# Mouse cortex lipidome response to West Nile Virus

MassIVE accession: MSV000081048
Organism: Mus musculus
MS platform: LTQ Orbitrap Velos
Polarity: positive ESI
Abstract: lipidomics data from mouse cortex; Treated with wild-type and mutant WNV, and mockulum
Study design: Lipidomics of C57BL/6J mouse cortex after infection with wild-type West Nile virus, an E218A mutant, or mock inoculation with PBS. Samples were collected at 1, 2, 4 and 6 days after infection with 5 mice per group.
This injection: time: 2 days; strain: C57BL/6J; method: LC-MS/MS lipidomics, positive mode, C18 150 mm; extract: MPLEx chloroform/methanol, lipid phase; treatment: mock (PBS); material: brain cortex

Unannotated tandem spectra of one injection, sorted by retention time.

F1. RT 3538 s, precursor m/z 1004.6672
219.1557:227; 330.0868:282; 365.3377:127; 369.2417:121; 373.0550:106; 384.2405:106; 490.3702:97; 550.4764:270; 568.3812:272; 589.6805:96; 613.5434:116; 617.6744:131; 660.4265:173; 730.4832:316; 761.3932:135; 783.0629:135; 786.5427:307; 834.5815:367; 836.7140:109; 858.2904:142; 892.5439:185; 922.6965:116; 948.7083:1000; 958.6309:117; 961.7808:251; 986.4966:251; 987.1324:156; 988.1267:220

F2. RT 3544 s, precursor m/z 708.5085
249.2865:292; 315.1111:370; 397.1780:145; 442.4077:548; 443.4050:430; 452.3904:123; 563.6614:267; 584.2482:565; 588.4684:221; 663.4884:1000; 676.2917:614; 700.4841:362

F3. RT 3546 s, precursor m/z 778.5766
379.3294:228; 387.4555:165; 389.2678:134; 392.2784:247; 415.3629:41; 455.9785:93; 637.6104:97; 680.7339:60; 720.7750:157; 735.5879:1000; 736.2585:27; 760.7764:91

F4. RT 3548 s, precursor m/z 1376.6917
624.6378:422; 625.8555:300; 662.4548:455; 739.7721:249; 747.4221:218; 751.4716:269; 753.5731:513; 798.8766:322; 868.0139:557; 938.6543:218; 941.8774:280; 962.8402:225; 980.6376:388; 992.7466:715; 1031.9542:491; 1072.0524:243; 1080.9872:409; 1085.6267:634; 1092.6388:425; 1133.3538:351; 1202.2388:405; 1252.2991:332; 1317.1438:693; 1333.8678:850; 1341.8439:260; 1358.6992:998; 1359.3300:1000; 1360.0935:228

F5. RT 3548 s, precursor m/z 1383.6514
335.1885:218; 382.2055:312; 392.4312:312; 541.4706:442; 635.6036:252; 688.4104:376; 704.8394:458; 731.4652:289; 732.4111:304; 733.4426:238; 754.4155:394; 757.5230:628; 760.9869:403; 783.5741:244; 858.7761:238; 1004.4894:266; 1023.7351:442; 1039.0723:212; 1043.6738:305; 1073.6588:317; 1121.6497:220; 1201.1888:249; 1309.2526:319; 1340.2513:428; 1347.1154:336; 1364.6594:558; 1365.3528:696; 1365.9829:1000

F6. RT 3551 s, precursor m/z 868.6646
184.0230:1000; 185.0044:224; 186.0343:88; 207.9745:66; 311.2986:13; 423.2878:11; 524.3161:19; 525.5161:30; 526.4911:18; 582.5096:15; 583.3124:43; 584.3242:69; 602.4957:23; 661.6792:60; 683.6366:136; 685.4984:27; 727.5927:17; 770.6366:75; 771.6139:18; 774.5009:17; 781.0419:12; 781.6664:147; 783.6674:20; 805.8284:30; 809.5133:66; 849.7489:11; 850.8821:10; 851.5271:14

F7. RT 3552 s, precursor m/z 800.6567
184.0547:183; 282.2498:410; 300.2116:39; 398.4070:237; 414.1917:363; 422.5120:88; 507.2914:76; 519.5681:62; 543.3020:69; 561.4992:152; 586.2057:210; 603.6538:197; 620.5042:163; 637.4743:94; 638.6367:576; 659.6636:122; 670.2511:37; 672.7766:164; 690.2212:61; 699.8353:179; 741.5636:132; 755.1106:134; 755.8046:111; 757.5295:1000; 758.4894:59; 761.2238:82; 774.6117:192; 782.7151:228

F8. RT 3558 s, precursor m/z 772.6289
184.0326:409; 432.4383:63; 497.5957:33; 517.6294:47; 567.8037:64; 631.6527:163; 635.7682:67; 648.6171:126; 649.6258:59; 674.8673:136; 700.6102:109; 713.6161:1000; 714.6013:103; 729.5482:146; 736.7875:79; 753.7980:72; 754.8772:196

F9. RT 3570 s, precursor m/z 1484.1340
313.2399:20; 389.3643:134; 392.2340:401; 512.4062:26; 563.6720:48; 639.6097:93; 704.5475:211; 762.6995:36; 779.7163:47; 780.5787:1000; 781.3106:27; 954.9409:103; 1030.8884:148; 1343.2656:16; 1466.2421:16

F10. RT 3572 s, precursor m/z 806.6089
183.9736:1000; 217.0493:18; 261.9889:31; 339.2844:22; 384.2018:84; 390.3457:157; 415.4543:36; 424.2821:66; 465.5450:99; 523.4877:908; 525.4049:219; 527.3006:51; 536.5548:20; 538.5092:167; 550.7484:46; 551.4359:116; 626.4603:201; 628.6065:25; 644.6448:227; 645.6128:16; 665.9425:14; 675.5870:56; 746.9268:32; 747.5505:19; 748.4569:39; 764.0771:104; 788.6945:89

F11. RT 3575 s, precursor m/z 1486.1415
389.3060:146; 390.3010:158; 392.2592:394; 393.3812:232; 394.3349:82; 513.5084:27; 563.6719:55; 564.6866:72; 565.6555:33; 639.6151:76; 640.7254:65; 641.7223:47; 686.6967:32; 687.6600:40; 704.6127:160; 705.6422:174; 706.6153:138; 763.8406:42; 764.8169:32; 780.5790:452; 781.6394:1000; 782.7024:604; 955.0162:36; 955.9537:112; 956.9581:119; 1031.9373:72; 1032.9830:100; 1468.0830:28

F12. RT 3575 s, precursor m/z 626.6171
135.0728:31; 242.0366:36; 262.0566:115; 267.3232:25; 283.1075:52; 284.2179:24; 287.1036:69; 339.3157:106; 341.3724:88; 343.3451:120; 361.1865:92; 394.3834:29; 449.8694:69; 451.6765:49; 501.4369:42; 535.2881:37; 544.4814:100; 563.5098:143; 567.0955:134; 568.5982:47; 581.5763:96; 590.7606:125; 607.7004:103; 608.9111:1000

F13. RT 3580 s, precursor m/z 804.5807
385.2658:161; 392.3372:17; 413.5090:10; 414.3734:36; 415.3716:47; 416.3221:33; 420.3221:636; 421.2079:14; 492.2878:21; 493.3866:13; 510.3430:21; 511.3835:27; 641.7249:29; 662.6212:13; 663.5842:121; 680.9951:23; 681.7292:118; 745.6798:16; 760.6362:113; 761.5508:1000; 762.2719:22; 763.3750:14; 786.6447:128

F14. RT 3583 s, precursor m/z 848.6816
184.0538:1000; 349.2671:174; 400.3070:153; 510.4478:220; 660.5480:170; 789.8679:123; 830.6788:410; 831.8185:502

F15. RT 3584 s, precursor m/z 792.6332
183.9958:1000; 184.9995:312; 186.0113:117; 607.6680:23; 612.6758:18; 651.5989:627; 669.6069:10; 749.6028:13

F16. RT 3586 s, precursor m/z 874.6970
146.1034:48; 152.0033:52; 157.0867:58; 157.2039:67; 184.0730:1000; 191.9322:52; 226.1962:56; 278.0673:64; 284.8423:59; 311.7454:56; 331.9512:55; 510.5656:48; 606.2584:57; 813.7948:58

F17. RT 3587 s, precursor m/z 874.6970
447.4581:283; 490.3535:795; 562.2796:215; 639.6293:676; 663.4606:239; 733.2190:252; 769.4365:663; 787.6705:499; 794.8308:890; 812.6536:118; 814.5685:483; 815.9064:549; 816.5753:1000; 818.6099:429; 840.0433:718; 853.3229:168; 856.8512:204

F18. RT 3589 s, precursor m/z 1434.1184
363.0556:117; 364.1998:298; 392.2729:857; 466.5567:121; 563.6935:153; 564.7418:205; 651.6804:168; 687.3611:177; 704.7994:759; 705.7693:1000; 713.8380:114; 730.6598:788; 731.6660:694; 783.4331:204; 811.6996:131; 927.5538:383; 929.8607:132; 954.9923:261; 955.9531:511; 981.0845:255; 982.0070:510; 1049.2968:112; 1064.1265:105; 1234.8619:152; 1294.1392:374; 1373.9673:162; 1375.6669:151; 1378.7858:133

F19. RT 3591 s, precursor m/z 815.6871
184.0183:1000; 185.0183:443; 186.0121:120; 443.1898:22; 630.7629:33; 632.6293:24; 717.5359:68; 728.7314:25; 752.4827:23; 755.7537:21; 756.6674:152; 757.7251:13; 772.5909:111; 774.8088:20; 797.7645:361; 799.9092:24

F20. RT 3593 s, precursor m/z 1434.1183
313.3414:60; 364.2467:142; 367.3472:71; 392.2817:369; 398.4321:76; 563.6274:156; 589.8016:25; 643.3458:64; 687.3712:25; 704.5730:1000; 705.5255:76; 712.8156:68; 722.7292:89; 730.5991:850; 781.3126:19; 784.6321:28; 807.3232:21; 811.6169:72; 812.5438:57; 954.1863:70; 955.0300:64; 980.9341:25; 1313.2314:39; 1363.4020:44; 1372.9324:62; 1398.0542:56

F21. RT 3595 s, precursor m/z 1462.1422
339.2991:88; 340.3600:86; 341.2886:21; 364.3155:48; 365.3021:26; 367.3020:45; 368.4057:30; 390.2512:31; 392.3237:361; 393.2827:201; 394.3445:55; 462.3654:27; 565.8295:19; 589.7012:124; 590.7092:121; 591.6796:79; 712.5662:28; 713.6908:25; 730.5969:598; 731.6698:1000; 732.6963:562; 756.6483:37; 953.9204:49; 954.8267:64; 981.0411:69; 981.9441:200; 982.9265:314; 1321.3983:30

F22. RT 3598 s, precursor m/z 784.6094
93.0705:14; 95.0852:22; 120.9652:18; 125.0000:40; 146.9816:222; 184.0730:1000; 185.0768:89; 186.0774:23; 207.9970:28; 242.9477:15; 252.2675:35; 253.2700:33; 264.2682:228; 265.2716:214; 266.2745:46; 358.3091:27; 359.3167:23; 360.3154:21; 391.3135:17; 579.5336:82; 601.5123:66; 603.5872:17; 604.5900:45; 642.5841:18; 643.5920:168; 686.5523:25; 704.5845:16; 725.5059:22

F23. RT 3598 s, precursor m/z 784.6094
184.0715:11; 265.3020:22; 423.3892:11; 591.6423:20; 592.6179:48; 602.6835:178; 603.6251:265; 604.6381:1000; 605.6143:51; 606.7324:81; 607.5389:18; 620.6785:78; 621.7440:141; 622.6786:343; 643.6307:26; 686.7238:11; 725.5270:27; 766.7909:30

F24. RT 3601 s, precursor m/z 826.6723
94.9231:32; 95.0855:61; 117.0700:33; 120.9661:171; 133.0996:39; 145.9973:46; 164.0081:188; 173.9727:36; 184.0729:1000; 185.0771:114; 186.0786:31; 225.9669:37; 255.0078:29; 335.3311:88; 431.1269:35; 456.0962:35; 487.2218:124; 506.8182:33; 523.4779:31; 643.1537:43; 667.9749:37; 685.5234:164; 685.6203:273; 783.5272:254

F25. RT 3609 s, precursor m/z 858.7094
98.1186:49; 106.8512:52; 120.9660:92; 154.0316:40; 173.1188:44; 184.0725:103; 207.9977:419; 252.2682:178; 252.9769:46; 264.2679:1000; 277.0179:46; 279.1529:46; 282.2772:75; 363.8359:44; 488.2033:45; 510.9147:50; 566.8737:45; 576.6506:42; 590.5832:149; 602.5854:358; 620.5966:146; 673.5101:146

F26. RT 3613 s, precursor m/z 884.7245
134.1596:29; 161.1780:34; 163.0517:28; 188.1090:33; 206.0344:32; 229.2151:36; 252.2676:215; 257.9553:30; 264.2680:1000; 264.7489:40; 282.2779:114; 283.8917:33; 377.2813:38; 398.6630:36; 458.8986:40; 479.0790:30; 528.0164:33; 600.8267:42; 620.5711:54; 726.7395:31; 815.2769:35

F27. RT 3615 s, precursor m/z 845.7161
124.9995:27; 184.0729:1000; 185.0767:283; 186.0774:205; 187.0816:14; 620.5687:12

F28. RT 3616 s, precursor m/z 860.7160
184.0488:55; 470.2014:10; 503.4869:13; 568.3912:32; 603.3738:27; 621.7314:33; 622.6653:100; 639.6461:33; 652.5687:11; 675.5979:231; 676.6477:16; 698.8396:12; 717.4343:22; 736.5624:36; 762.3871:30; 782.7861:58; 783.6892:99; 784.7369:1000; 785.3811:29; 801.8492:80; 802.6849:117; 803.6002:14; 823.4812:13; 843.0326:93; 843.6918:67

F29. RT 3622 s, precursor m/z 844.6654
183.9918:1000; 184.9981:224; 185.9840:126; 466.3878:23; 504.3785:12; 505.4179:12; 506.4673:60; 579.5071:12; 788.5067:13; 826.5641:27

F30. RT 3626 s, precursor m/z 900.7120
281.1848:118; 389.3830:126; 459.5205:162; 462.4421:118; 480.3708:115; 540.1686:133; 543.4993:112; 589.6047:164; 609.6412:128; 634.3635:180; 676.3508:158; 700.6844:118; 715.4741:491; 739.9685:140; 759.7003:564; 817.8083:131; 838.1089:167; 840.6967:784; 841.5953:371; 842.2587:179; 844.5176:223; 845.5427:354; 846.8588:124; 857.4941:301; 864.6018:112; 882.0966:456; 882.7673:1000; 883.5713:126

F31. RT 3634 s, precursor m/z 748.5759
184.0293:177; 364.2638:161; 385.2916:62; 392.4109:12; 606.8584:56; 607.6355:1000; 649.5604:13; 650.5824:11; 730.5515:28

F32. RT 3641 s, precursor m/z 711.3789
183.9942:204; 264.2621:503; 265.2808:129; 290.2915:147; 295.6766:130; 330.2101:391; 385.2272:218; 470.7505:213; 474.4398:183; 486.3409:586; 511.6185:475; 530.8102:274; 531.7610:597; 533.7184:195; 534.4762:260; 548.6390:768; 549.5177:395; 566.5725:285; 591.7514:182; 607.6840:169; 612.6971:310; 631.3610:394; 651.6587:637; 665.5745:489; 666.6074:1000; 693.3810:334; 694.5448:786; 695.7399:321

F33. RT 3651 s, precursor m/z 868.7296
184.0218:129; 612.6914:17; 630.7206:156; 648.6600:75; 683.7083:10; 792.7469:1000; 805.8141:21; 810.6941:692; 811.4097:21; 833.7914:10

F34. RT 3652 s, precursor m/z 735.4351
183.9648:1000; 185.0014:203; 185.9991:33; 266.2781:15; 321.9940:179; 323.0526:26; 362.3974:160; 371.0522:13; 379.3477:282; 380.3616:469; 479.3712:27; 480.3697:15; 691.6545:15; 717.6726:33; 718.6837:181; 719.4574:216

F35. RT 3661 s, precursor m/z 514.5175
116.0897:303; 177.1844:244; 191.0963:278; 209.0936:122; 215.0942:371; 292.9597:259; 320.2024:292; 350.2218:164; 381.4042:185; 387.4290:122; 388.3391:544; 395.3054:316; 402.1057:297; 405.6824:143; 406.4999:283; 426.2900:364; 454.1341:292; 458.4378:350; 469.4016:216; 471.3755:334; 478.5247:951; 496.4067:1000; 497.5025:93

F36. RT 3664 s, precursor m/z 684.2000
149.0448:315; 167.0553:91; 207.0322:12; 209.0111:21; 221.0842:363; 223.0632:57; 225.0427:316; 227.0219:18; 239.0947:186; 266.9990:18; 268.9782:12; 281.0508:117; 285.0093:245; 295.1027:20; 299.0614:166; 324.9864:29; 341.0174:524; 342.9967:22; 344.9758:16; 355.0698:516; 359.0282:1000; 400.9843:108; 415.0356:25; 418.9951:70; 429.0885:254; 475.0028:46; 489.0567:15

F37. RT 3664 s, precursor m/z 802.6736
95.0848:70; 120.9661:138; 164.0085:157; 184.0731:1000; 284.2968:64; 335.0727:54; 578.4042:65; 578.9304:57; 609.4022:61; 646.2371:55; 722.3485:56; 759.5138:127

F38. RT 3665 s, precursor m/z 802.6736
184.0341:266; 279.2035:41; 355.4034:64; 412.0627:81; 414.2481:161; 442.3666:114; 489.4098:53; 534.4515:97; 611.8678:89; 640.7810:1000; 661.7700:227; 679.0978:52; 759.6780:400; 784.9723:204

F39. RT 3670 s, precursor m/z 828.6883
118.1325:18; 124.9994:33; 129.0159:17; 130.8274:19; 132.0104:19; 164.0080:30; 182.8831:15; 182.8958:18; 184.0728:1000; 185.0768:103; 298.1716:21; 355.9247:20; 374.9497:19; 467.1211:21; 536.3272:18; 595.0795:19; 604.5717:17; 645.4868:43; 648.6320:24; 791.0472:17; 811.3184:18

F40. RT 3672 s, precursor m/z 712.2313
165.0152:82; 191.1258:85; 263.0972:89; 274.2772:95; 294.2582:830; 355.1097:146; 368.4339:127; 373.1382:256; 426.4668:127; 429.0800:109; 430.1242:261; 439.3376:192; 440.5085:233; 448.3543:75; 454.2119:75; 456.3357:97; 457.4326:196; 458.1797:124; 468.5291:142; 485.4980:110; 501.2638:72; 625.6364:209; 641.8586:98; 649.8813:110; 667.4241:192; 668.6370:130; 695.6086:1000; 696.7460:333

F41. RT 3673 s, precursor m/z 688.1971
149.0446:707; 151.0413:330; 167.0550:248; 221.0841:457; 222.0845:145; 223.0796:265; 225.0428:401; 226.0426:148; 227.0390:357; 239.0946:153; 241.0922:142; 285.0086:223; 286.0094:162; 287.0056:391; 299.0616:140; 300.0634:115; 301.0588:172; 341.0155:215; 342.0175:178; 343.0154:499; 344.0150:219; 345.0156:221; 357.0664:311; 359.0294:366; 360.0282:297; 361.0251:1000; 362.0258:349; 363.0232:422

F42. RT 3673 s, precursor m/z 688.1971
331.3987:275; 349.4268:256; 430.9995:245; 433.1864:245; 456.3678:1000; 499.4429:730; 557.7985:327; 615.9901:917; 628.7101:332; 631.6226:309; 669.7875:212; 670.4847:717; 671.7182:169

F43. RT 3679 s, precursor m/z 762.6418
183.9983:1000; 184.9982:61; 186.0802:21; 378.3707:12; 524.5006:13; 565.6533:35; 577.5791:193; 583.5755:154; 612.7211:10; 621.5988:17; 663.5612:12

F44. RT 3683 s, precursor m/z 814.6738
184.1124:303; 208.0841:59; 223.0467:50; 374.3821:60; 476.2507:31; 487.1162:130; 606.8314:22; 631.7397:31; 670.9086:24; 673.6136:609; 674.7372:48; 677.7871:20; 699.4092:68; 716.5916:174; 726.8873:85; 727.7760:132; 734.8083:68; 755.8276:153; 771.5350:1000; 772.3989:43; 796.8168:229

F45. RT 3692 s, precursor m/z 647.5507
175.1201:56; 176.1674:63; 190.1798:82; 204.1537:52; 216.1850:45; 269.1884:52; 270.3109:86; 271.2156:68; 287.2792:276; 288.1653:342; 289.2246:168; 313.3031:34; 341.3052:198; 342.3750:363; 343.2998:262; 344.3103:43; 361.3676:59; 362.2358:112; 363.4127:151; 425.4488:32; 511.6575:38; 554.2773:62; 575.9410:66; 617.7732:67; 627.8594:55; 628.5306:34; 629.6810:1000; 630.6052:128

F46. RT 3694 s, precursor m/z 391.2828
111.1014:32; 113.0638:24; 145.0955:178; 147.1383:233; 148.9870:1000; 167.0863:259; 173.1350:249; 214.9688:132; 217.2472:72; 229.1070:71; 269.0875:79; 279.2693:422; 293.3481:70; 294.2564:182; 359.3620:81; 361.4441:36; 373.3144:374

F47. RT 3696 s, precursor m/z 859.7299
104.9922:14; 109.1005:13; 110.0211:36; 117.0690:13; 120.9658:179; 184.0728:476; 185.0765:99; 186.0770:74; 207.9975:1000; 209.0012:68; 283.8787:13; 360.0560:13; 487.2167:15; 488.2246:18; 506.3229:19; 507.3166:17; 600.5506:12; 601.1544:13; 651.5336:17; 652.5374:159; 673.5093:25; 674.5186:292; 692.5308:22; 704.5241:14; 709.0438:14; 772.4963:17; 796.2535:15; 849.0311:14

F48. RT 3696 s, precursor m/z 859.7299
203.0015:119; 208.0473:95; 416.3580:151; 466.3764:264; 467.4091:404; 468.4350:59; 496.3795:60; 506.2936:393; 507.3438:261; 508.1667:156; 592.5719:79; 604.7618:67; 620.4807:123; 651.7417:52; 652.6359:338; 673.6804:49; 674.6329:1000; 675.6570:51; 679.8752:69; 692.6473:131; 698.5991:70; 761.7994:107; 762.6862:105; 771.7246:77; 772.6282:577; 813.5004:89; 829.6544:69; 841.6792:99

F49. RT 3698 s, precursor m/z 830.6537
184.0887:272; 483.2822:31; 504.4908:84; 537.5043:50; 562.5563:59; 670.4237:69; 685.4884:30; 689.6838:235; 707.6342:51; 771.5568:90; 787.6543:1000; 812.8254:95

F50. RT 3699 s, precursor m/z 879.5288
184.2074:52; 309.1111:25; 312.3881:27; 318.1381:40; 507.4636:26; 508.3401:35; 521.2637:56; 535.4189:32; 549.5555:58; 551.3124:54; 566.4171:37; 567.4498:34; 595.4109:41; 695.5844:62; 696.6453:93; 717.5973:162; 781.3602:36; 792.6095:61; 807.2383:33; 819.7244:1000; 820.7428:248; 821.5225:53; 832.9369:30; 836.6925:52; 860.6926:120; 861.7307:422; 862.5291:51; 870.1276:39

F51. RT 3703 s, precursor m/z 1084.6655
232.0941:13; 253.2199:27; 291.3008:22; 293.0272:22; 385.0984:16; 433.1810:12; 434.2744:19; 445.2595:17; 458.2549:101; 478.3531:39; 711.4464:23; 731.7072:11; 741.5237:14; 830.7755:11; 944.0708:15; 983.1920:18; 1011.4095:127; 1012.0488:54; 1012.8165:12; 1013.5159:18; 1016.5608:14; 1040.7196:13; 1046.7548:15; 1050.9716:12; 1055.2783:14; 1067.6422:1000; 1068.2555:18; 1069.0452:15
